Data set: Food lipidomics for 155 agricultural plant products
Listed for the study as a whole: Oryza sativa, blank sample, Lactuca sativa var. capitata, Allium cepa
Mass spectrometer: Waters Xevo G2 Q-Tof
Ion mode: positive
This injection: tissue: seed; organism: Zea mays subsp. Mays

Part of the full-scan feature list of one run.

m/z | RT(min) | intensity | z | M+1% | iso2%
215.1637 | 1.04 | 6.8e2 | - | - | -
212.1359 | 1.04 | 5.5e2 | - | - | -
288.1797 | 1.04 | 1.2e3 | - | - | -
170.1269 | 1.04 | 1.2e3 | - | - | -
221.1211 | 1.04 | 1.1e3 | - | - | -
153.0914 | 1.04 | 8.2e2 | - | - | -
130.1599 | 1.04 | 6.2e2 | - | - | -
173.1129 | 1.05 | 7.8e2 | - | - | -
294.2106 | 1.05 | 1.7e3 | - | - | -
195.1383 | 1.05 | 1.1e3 | - | - | -
234.1386 | 1.05 | 7.5e2 | - | - | -
311.2917 | 1.05 | 6.0e2 | - | - | -
255.1238 | 1.05 | 5.9e2 | - | - | -
255.1680 | 1.06 | 7.2e2 | - | - | -
220.1218 | 1.06 | 7.5e2 | - | - | -
271.1524 | 1.06 | 6.6e2 | - | - | -
315.2472 | 1.06 | 6.3e2 | - | - | -
239.1673 | 1.06 | 5.8e2 | - | - | -
181.1225 | 1.06 | 5.4e2 | - | - | -
274.1652 | 1.06 | 9.3e2 | - | - | -
336.2227 | 1.06 | 7.5e2 | - | - | -
199.1006 | 1.06 | 6.0e2 | - | - | -
225.1120 | 1.07 | 1.2e3 | - | - | -
201.1138 | 1.07 | 1.1e3 | - | - | -
227.1999 | 1.07 | 9.4e2 | - | - | -
285.1676 | 1.07 | 6.9e2 | - | - | -
151.0979 | 1.07 | 6.8e2 | - | - | -
146.9816 | 1.07 | 1.9e3 | - | - | -
253.1428 | 1.07 | 9.5e2 | - | - | -
351.1903 | 1.08 | 1.2e3 | - | - | -
237.1471 | 1.08 | 7.2e2 | - | - | -
111.0799 | 1.08 | 6.5e2 | - | - | -
257.1370 | 1.08 | 6.4e2 | - | - | -
296.2294 | 1.08 | 1.6e3 | - | - | -
221.1173 | 1.08 | 1.0e3 | - | - | -
211.0953 | 1.08 | 9.0e2 | - | - | -
203.1265 | 1.08 | 8.1e2 | - | - | -
311.2974 | 1.08 | 6.9e2 | - | - | -
283.1926 | 1.08 | 6.7e2 | - | - | -
260.1495 | 1.09 | 1.4e3 | - | - | -
213.1513 | 1.09 | 9.8e2 | - | - | -
169.1201 | 1.09 | 9.4e2 | - | - | -
163.0780 | 1.09 | 6.8e2 | - | - | -
313.1957 | 1.09 | 9.2e2 | - | - | -
271.1552 | 1.09 | 9.1e2 | - | - | -
277.2177 | 1.09 | 8.5e2 | - | - | -
199.0968 | 1.09 | 8.3e2 | - | - | -
179.1081 | 1.09 | 6.8e2 | - | - | -
271.1967 | 1.09 | 6.7e2 | - | - | -
391.2840 | 1.10 | 6.3e2 | - | - | -
304.1735 | 1.10 | 5.5e2 | - | - | -
170.1294 | 1.10 | 1.8e3 | - | - | -
163.1361 | 1.10 | 8.5e2 | - | - | -
280.1653 | 1.10 | 7.8e2 | - | - | -
163.0749 | 1.10 | 7.7e2 | - | - | -
185.0827 | 1.10 | 6.3e2 | - | - | -
204.1235 | 1.10 | 6.1e2 | - | - | -
351.1952 | 1.10 | 6.1e2 | - | - | -
299.1878 | 1.10 | 5.5e2 | - | - | -
155.0686 | 1.11 | 8.7e2 | - | - | -
127.0724 | 1.11 | 8.1e2 | - | - | -
134.1137 | 1.11 | 5.8e2 | - | - | -
244.1568 | 1.11 | 1.1e3 | - | - | -
246.1688 | 1.11 | 9.1e2 | - | - | -
195.1046 | 1.11 | 5.7e2 | - | - | -
271.1878 | 1.11 | 5.6e2 | - | - | -
257.1428 | 1.12 | 1.1e3 | - | - | -
253.1469 | 1.12 | 9.0e2 | - | - | -
243.1186 | 1.12 | 8.8e2 | - | - | -
255.1969 | 1.12 | 8.7e2 | - | - | -
193.1454 | 1.12 | 6.1e2 | - | - | -
223.1357 | 1.12 | 6.1e2 | - | - | -
241.1462 | 1.12 | 1.1e3 | - | - | -
185.1160 | 1.12 | 9.7e2 | - | - | -
197.1161 | 1.12 | 9.5e2 | - | - | -
111.0809 | 1.12 | 5.7e2 | - | - | -
213.1106 | 1.12 | 1.3e3 | - | - | -
296.2235 | 1.12 | 8.3e2 | - | - | -
251.1855 | 1.12 | 7.4e2 | - | - | -
237.1713 | 1.12 | 6.2e2 | - | - | -
225.1147 | 1.13 | 1.2e3 | - | - | -
195.1376 | 1.13 | 1.0e3 | - | - | -
279.1935 | 1.13 | 7.8e2 | - | - | -
181.0873 | 1.13 | 6.3e2 | - | - | -
251.1734 | 1.14 | 1.0e3 | - | - | -
129.1051 | 1.14 | 1.0e3 | - | - | -
113.0613 | 1.14 | 7.0e2 | - | - | -
297.2493 | 1.14 | 6.4e2 | - | - | -
251.1212 | 1.14 | 7.6e2 | - | - | -
305.2084 | 1.14 | 7.3e2 | - | - | -
225.1487 | 1.14 | 7.3e2 | - | - | -
237.1532 | 1.15 | 1.0e3 | - | - | -
304.1764 | 1.15 | 1.0e3 | - | - | -
197.1518 | 1.15 | 9.6e2 | - | - | -
295.1914 | 1.15 | 8.6e2 | - | - | -
193.1252 | 1.15 | 7.5e2 | - | - | -
267.1192 | 1.15 | 6.8e2 | - | - | -
241.1117 | 1.15 | 1.0e3 | - | - | -
187.0919 | 1.15 | 9.2e2 | - | - | -
288.1851 | 1.15 | 8.8e2 | - | - | -
395.2767 | 1.15 | 6.2e2 | - | - | -
209.1209 | 1.16 | 1.3e3 | - | - | -
259.1589 | 1.16 | 8.2e2 | - | - | -
203.1306 | 1.16 | 6.2e2 | - | - | -
229.1460 | 1.16 | 1.3e3 | - | - | -
318.1883 | 1.16 | 8.8e2 | - | - | -
354.2726 | 1.16 | 8.0e2 | - | - | -
181.1253 | 1.16 | 6.6e2 | - | - | -
393.2561 | 1.16 | 1.0e3 | - | - | -
280.1613 | 1.16 | 7.8e2 | - | - | -
182.1908 | 1.16 | 6.3e2 | - | - | -
229.1110 | 1.16 | 6.1e2 | - | - | -
356.2908 | 1.16 | 6.1e2 | - | - | -
217.1092 | 1.16 | 5.7e2 | - | - | -
185.1197 | 1.17 | 1.3e3 | - | - | -
244.1570 | 1.17 | 1.1e3 | - | - | -
251.1897 | 1.17 | 8.6e2 | - | - | -
215.1288 | 1.17 | 6.8e2 | - | - | -
195.1032 | 1.17 | 1.0e3 | - | - | -
262.1679 | 1.17 | 8.8e2 | - | - | -
257.1337 | 1.17 | 8.1e2 | - | - | -
185.1143 | 1.17 | 7.8e2 | - | - | -
139.0742 | 1.17 | 7.6e2 | - | - | -
652.4355 | 1.17 | 7.1e2 | - | - | -
297.2429 | 1.17 | 6.9e2 | - | - | -
273.1686 | 1.17 | 5.7e2 | - | - | -
267.1517 | 1.18 | 1.5e3 | - | - | -
274.1712 | 1.18 | 7.8e2 | - | - | -
167.0722 | 1.18 | 6.9e2 | - | - | -
129.1019 | 1.18 | 6.4e2 | - | - | -
205.0859 | 1.18 | 2.0e3 | - | - | -
237.1454 | 1.18 | 1.2e3 | - | - | -
197.1549 | 1.18 | 9.7e2 | - | - | -
153.0923 | 1.18 | 8.7e2 | - | - | -
271.1499 | 1.19 | 9.9e2 | - | - | -
296.2310 | 1.19 | 9.5e2 | - | - | -
109.0999 | 1.19 | 7.3e2 | - | - | -
317.2130 | 1.19 | 5.7e2 | - | - | -
195.1362 | 1.19 | 1.0e3 | - | - | -
489.2837 | 1.19 | 7.2e2 | - | - | -
285.1717 | 1.19 | 6.5e2 | - | - | -
255.1220 | 1.19 | 5.5e2 | - | - | -
157.0810 | 1.19 | 1.0e3 | - | - | -
179.1078 | 1.19 | 7.9e2 | - | - | -
197.1225 | 1.19 | 7.9e2 | - | - | -
165.0890 | 1.19 | 7.0e2 | - | - | -
204.1214 | 1.19 | 6.0e2 | - | - | -
395.2800 | 1.19 | 5.4e2 | - | - | -
260.1503 | 1.20 | 1.2e3 | - | - | -
157.0898 | 1.20 | 8.7e2 | - | - | -
311.2907 | 1.20 | 8.6e2 | - | - | -
239.1658 | 1.20 | 8.2e2 | - | - | -
297.2101 | 1.20 | 5.7e2 | - | - | -
271.1565 | 1.20 | 8.4e2 | - | - | -
317.2068 | 1.21 | 8.8e2 | - | - | -
245.1407 | 1.21 | 8.6e2 | - | - | -
211.0947 | 1.21 | 8.2e2 | - | - | -
311.1871 | 1.21 | 6.0e2 | - | - | -
187.1032 | 1.21 | 5.8e2 | - | - | -
225.1138 | 1.22 | 1.0e3 | - | - | -
318.1924 | 1.22 | 8.5e2 | - | - | -
195.1035 | 1.22 | 8.3e2 | - | - | -
271.1965 | 1.22 | 6.7e2 | - | - | -
309.2069 | 1.22 | 5.9e2 | - | - | -
171.1501 | 1.23 | 1.2e3 | - | - | -
253.1431 | 1.23 | 1.1e3 | - | - | -
255.1981 | 1.23 | 7.7e2 | - | - | -
241.1431 | 1.23 | 7.7e2 | - | - | -
213.1477 | 1.23 | 1.1e3 | - | - | -
403.2260 | 1.23 | 6.5e2 | - | - | -
355.2802 | 1.23 | 1.9e3 | - | - | -
244.1552 | 1.23 | 1.1e3 | - | - | -
153.0924 | 1.23 | 6.9e2 | - | - | -
229.1994 | 1.23 | 6.4e2 | - | - | -
143.0724 | 1.23 | 5.6e2 | - | - | -
290.1961 | 1.23 | 5.5e2 | - | - | -
167.1076 | 1.24 | 1.2e3 | - | - | -
355.2953 | 1.24 | 9.9e2 | - | - | -
141.0888 | 1.24 | 8.6e2 | - | - | -
267.1586 | 1.24 | 8.0e2 | - | - | -
155.0692 | 1.24 | 6.7e2 | - | - | -
199.1696 | 1.24 | 5.8e2 | - | - | -
253.1774 | 1.24 | 5.5e2 | - | - | -
197.1104 | 1.24 | 5.5e2 | - | - | -
209.1129 | 1.25 | 6.5e2 | - | - | -
277.1731 | 1.25 | 6.1e2 | - | - | -
297.2481 | 1.25 | 5.5e2 | - | - | -
288.1800 | 1.26 | 1.1e3 | - | - | -
229.1514 | 1.26 | 9.2e2 | - | - | -
272.1541 | 1.26 | 8.6e2 | - | - | -
185.0805 | 1.26 | 6.0e2 | - | - | -
241.1100 | 1.26 | 5.6e2 | - | - | -
193.1437 | 1.26 | 5.6e2 | - | - | -
170.1343 | 1.26 | 1.0e3 | - | - | -
519.3248 | 1.26 | 6.0e2 | - | - | -
295.1915 | 1.26 | 5.9e2 | - | - | -
201.1165 | 1.27 | 7.7e2 | - | - | -
167.0736 | 1.27 | 6.8e2 | - | - | -
280.2654 | 1.28 | 1.6e3 | - | - | -
123.0811 | 1.28 | 1.5e3 | - | - | -
260.1482 | 1.28 | 1.0e3 | - | - | -
253.1798 | 1.28 | 8.1e2 | - | - | -
251.1278 | 1.28 | 7.6e2 | - | - | -
125.0943 | 1.28 | 6.7e2 | - | - | -
129.1008 | 1.28 | 5.8e2 | - | - | -
267.1726 | 1.29 | 2.1e3 | - | - | -
259.1888 | 1.29 | 1.6e3 | - | - | -
155.1072 | 1.29 | 1.5e3 | - | - | -
171.1500 | 1.29 | 8.4e2 | - | - | -
119.0891 | 1.29 | 7.7e2 | - | - | -
267.1234 | 1.29 | 7.3e2 | - | - | -
694.3953 | 1.29 | 5.5e2 | - | - | -
157.0886 | 1.29 | 1.3e3 | - | - | -
271.1543 | 1.29 | 9.7e2 | - | - | -
241.1402 | 1.29 | 8.5e2 | - | - | -
326.1471 | 1.29 | 7.8e2 | - | - | -
179.1083 | 1.29 | 7.3e2 | - | - | -
272.1892 | 1.29 | 7.3e2 | - | - | -
182.1925 | 1.29 | 5.6e2 | - | - | -
213.1507 | 1.30 | 1.1e3 | - | - | -
209.1201 | 1.30 | 1.0e3 | - | - | -
156.1108 | 1.31 | 8.5e2 | - | - | -
296.2660 | 1.31 | 7.2e2 | - | - | -
269.1376 | 1.31 | 6.7e2 | - | - | -
285.1670 | 1.31 | 6.3e2 | - | - | -
223.0981 | 1.31 | 5.7e2 | - | - | -
165.0885 | 1.31 | 5.7e2 | - | - | -
190.9580 | 1.32 | 1.3e3 | - | - | -
167.1100 | 1.32 | 8.5e2 | - | - | -
134.1181 | 1.32 | 7.5e2 | - | - | -
227.1997 | 1.32 | 7.4e2 | - | - | -
280.1634 | 1.33 | 2.1e3 | - | - | -
255.1573 | 1.33 | 1.4e3 | - | - | -
239.1309 | 1.33 | 1.4e3 | - | - | -
301.1427 | 1.33 | 1.0e3 | - | - | -
296.2581 | 1.33 | 9.4e2 | - | - | -
311.2936 | 1.33 | 1.1e3 | - | - | -
153.0896 | 1.33 | 9.6e2 | - | - | -
139.0534 | 1.33 | 6.4e2 | - | - | -
269.2419 | 1.34 | 1.5e3 | 1 | 24 | -
316.3188 | 1.34 | 8.0e2 | - | - | -
304.1744 | 1.34 | 6.6e2 | - | - | -
283.1552 | 1.34 | 6.2e2 | - | - | -
227.2078 | 1.34 | 5.9e2 | - | - | -
391.2836 | 1.34 | 5.6e2 | - | - | -
130.1594 | 1.34 | 5.5e2 | - | - | -
241.1444 | 1.34 | 1.2e3 | - | - | -
251.1857 | 1.34 | 9.8e2 | - | - | -
288.1838 | 1.34 | 8.2e2 | - | - | -
129.1052 | 1.34 | 8.0e2 | - | - | -
269.1808 | 1.34 | 6.4e2 | - | - | -
211.0967 | 1.34 | 9.8e2 | - | - | -
255.1623 | 1.35 | 9.8e2 | - | - | -
195.1383 | 1.35 | 8.9e2 | - | - | -
301.1589 | 1.35 | 6.5e2 | - | - | -
281.1735 | 1.35 | 5.5e2 | - | - | -
190.9589 | 1.35 | 1.6e3 | - | - | -
213.1119 | 1.35 | 1.3e3 | - | - | -
171.1478 | 1.35 | 9.7e2 | - | - | -
245.1687 | 1.35 | 6.4e2 | - | - | -
267.1187 | 1.35 | 5.4e2 | - | - | -
274.1643 | 1.36 | 1.2e3 | - | - | -
269.1414 | 1.36 | 1.0e3 | - | - | -
185.0807 | 1.36 | 9.3e2 | - | - | -
199.0971 | 1.36 | 6.8e2 | - | - | -
285.1663 | 1.36 | 6.8e2 | - | - | -
229.1068 | 1.36 | 6.5e2 | - | - | -
265.1457 | 1.36 | 6.0e2 | - | - | -
276.1753 | 1.36 | 5.7e2 | - | - | -
246.1343 | 1.36 | 5.4e2 | - | - | -
260.1507 | 1.36 | 1.2e3 | - | - | -
246.1675 | 1.36 | 9.0e2 | - | - | -
318.1937 | 1.36 | 8.3e2 | - | - | -
280.1713 | 1.36 | 8.3e2 | - | - | -
353.2651 | 1.36 | 8.0e2 | - | - | -
275.2587 | 1.36 | 7.5e2 | - | - | -
237.1497 | 1.36 | 7.1e2 | - | - | -
251.1271 | 1.36 | 6.5e2 | - | - | -
257.1415 | 1.36 | 5.8e2 | - | - | -
188.9579 | 1.37 | 2.0e3 | - | - | -
494.3238 | 1.37 | 1.2e3 | - | - | -
269.1736 | 1.37 | 8.7e2 | - | - | -
311.2982 | 1.37 | 7.1e2 | - | - | -
223.1320 | 1.37 | 6.4e2 | - | - | -
260.1447 | 1.37 | 8.4e2 | - | - | -
229.1419 | 1.38 | 1.2e3 | - | - | -
309.1678 | 1.38 | 1.2e3 | - | - | -
163.1333 | 1.38 | 5.6e2 | - | - | -
300.2873 | 1.38 | 7.0e2 | - | - | -
183.1371 | 1.38 | 6.6e2 | - | - | -
117.0919 | 1.38 | 6.3e2 | - | - | -
311.1881 | 1.38 | 6.1e2 | - | - | -
520.3250 | 1.38 | 5.9e2 | - | - | -
301.1437 | 1.38 | 5.6e2 | - | - | -
272.1525 | 1.38 | 5.6e2 | - | - | -
242.1504 | 1.38 | 5.5e2 | - | - | -
239.1277 | 1.39 | 9.2e2 | - | - | -
171.1026 | 1.39 | 1.3e3 | - | - | -
262.1655 | 1.39 | 9.9e2 | - | - | -
353.2723 | 1.39 | 7.9e2 | - | - | -
209.1548 | 1.39 | 6.7e2 | - | - | -
195.1010 | 1.39 | 6.5e2 | - | - | -
846.5397 | 1.39 | 6.5e2 | - | - | -
141.0915 | 1.40 | 9.2e2 | - | - | -
293.1808 | 1.40 | 8.4e2 | - | - | -
243.1234 | 1.40 | 8.0e2 | - | - | -
153.0926 | 1.40 | 7.5e2 | - | - | -
283.1570 | 1.40 | 6.8e2 | - | - | -
256.1558 | 1.40 | 6.1e2 | - | - | -
213.1122 | 1.40 | 1.4e3 | - | - | -
245.1453 | 1.40 | 9.3e2 | - | - | -
304.1748 | 1.40 | 9.1e2 | - | - | -
285.1713 | 1.40 | 7.8e2 | - | - | -
215.1303 | 1.40 | 6.3e2 | - | - | -
281.1387 | 1.40 | 6.2e2 | - | - | -
193.1474 | 1.40 | 5.6e2 | - | - | -
267.2343 | 1.40 | 5.5e2 | - | - | -
244.1521 | 1.41 | 6.9e2 | - | - | -
281.2485 | 1.41 | 6.4e2 | - | - | -
225.1173 | 1.41 | 1.2e3 | - | - | -
280.1650 | 1.41 | 9.9e2 | - | - | -
203.0935 | 1.41 | 8.3e2 | - | - | -
115.0761 | 1.41 | 7.4e2 | - | - | -
129.0993 | 1.41 | 8.1e2 | - | - | -
237.1529 | 1.41 | 7.7e2 | - | - | -
297.2427 | 1.41 | 5.9e2 | - | - | -
218.1372 | 1.41 | 5.6e2 | - | - | -
213.1508 | 1.42 | 1.1e3 | - | - | -
155.0698 | 1.42 | 8.3e2 | - | - | -
225.1490 | 1.42 | 6.0e2 | - | - | -
302.1944 | 1.42 | 6.9e2 | - | - | -
156.1127 | 1.42 | 6.2e2 | - | - | -
283.2220 | 1.42 | 6.0e2 | - | - | -
253.2191 | 1.42 | 5.8e2 | - | - | -
155.1090 | 1.43 | 1.4e3 | - | - | -
197.1185 | 1.43 | 1.1e3 | - | - | -
225.1141 | 1.43 | 9.0e2 | - | - | -
391.2758 | 1.43 | 7.7e2 | - | - | -
277.1757 | 1.43 | 6.5e2 | - | - | -
165.0890 | 1.43 | 6.1e2 | - | - | -
251.1858 | 1.43 | 1.1e3 | - | - | -
179.1053 | 1.43 | 1.1e3 | - | - | -
253.1460 | 1.43 | 1.1e3 | - | - | -
137.0984 | 1.43 | 7.7e2 | - | - | -
253.2123 | 1.43 | 6.2e2 | - | - | -
247.2273 | 1.44 | 1.6e3 | - | - | -
255.1977 | 1.44 | 6.8e2 | - | - | -
195.0996 | 1.44 | 6.6e2 | - | - | -
111.0812 | 1.44 | 6.2e2 | - | - | -
272.1516 | 1.44 | 6.0e2 | - | - | -
139.0499 | 1.44 | 1.3e3 | - | - | -
101.0614 | 1.44 | 1.1e3 | - | - | -
155.1074 | 1.44 | 1.1e3 | - | - | -
171.1505 | 1.44 | 1.0e3 | - | - | -
251.1258 | 1.44 | 9.1e2 | - | - | -
239.1330 | 1.44 | 8.3e2 | - | - | -
241.1437 | 1.44 | 8.2e2 | - | - | -
237.1899 | 1.44 | 6.7e2 | - | - | -
229.1426 | 1.44 | 1.7e3 | - | - | -
271.1544 | 1.45 | 9.3e2 | - | - | -
209.1183 | 1.45 | 7.8e2 | - | - | -
239.1613 | 1.45 | 6.0e2 | - | - | -
301.2125 | 1.45 | 5.5e2 | - | - | -
269.2481 | 1.46 | 1.9e3 | - | - | -
185.1201 | 1.46 | 9.7e2 | - | - | -
195.1378 | 1.47 | 8.9e2 | - | - | -
261.2401 | 1.49 | 1.1e3 | - | - | -
281.2487 | 1.49 | 1.0e3 | - | - | -
185.0832 | 1.49 | 7.0e2 | - | - | -
327.2523 | 1.49 | 6.1e2 | - | - | -
213.1096 | 1.50 | 9.4e2 | - | - | -
344.2820 | 1.50 | 9.0e2 | - | - | -
267.1202 | 1.50 | 7.7e2 | - | - | -
201.1125 | 1.51 | 1.0e3 | - | - | -
220.1509 | 1.51 | 8.0e2 | - | - | -
179.1092 | 1.51 | 7.6e2 | - | - | -
181.1230 | 1.51 | 6.4e2 | - | - | -
169.1236 | 1.53 | 6.4e2 | - | - | -
246.1712 | 1.55 | 1.7e3 | - | - | -
157.0861 | 1.55 | 1.4e3 | - | - | -
188.9542 | 1.55 | 9.4e2 | - | - | -
302.3023 | 1.55 | 9.1e2 | - | - | -
251.1893 | 1.55 | 9.0e2 | - | - | -
532.3519 | 1.55 | 8.6e2 | - | - | -
258.1336 | 1.55 | 8.1e2 | - | - | -
115.0783 | 1.55 | 7.1e2 | - | - | -
305.2501 | 1.55 | 5.6e2 | - | - | -
237.1485 | 1.57 | 9.2e2 | - | - | -
153.0914 | 1.57 | 8.6e2 | - | - | -
269.1339 | 1.57 | 7.4e2 | - | - | -
299.2520 | 1.57 | 6.6e2 | - | - | -
228.1965 | 1.58 | 1.6e3 | - | - | -
155.1045 | 1.58 | 1.4e3 | - | - | -
167.1097 | 1.58 | 8.1e2 | - | - | -
137.0969 | 1.58 | 7.8e2 | - | - | -
185.0800 | 1.58 | 7.4e2 | - | - | -
195.1201 | 1.58 | 7.2e2 | - | - | -
187.0986 | 1.58 | 9.0e2 | - | - | -
262.1731 | 1.58 | 6.5e2 | - | - | -
207.1595 | 1.58 | 6.5e2 | - | - | -
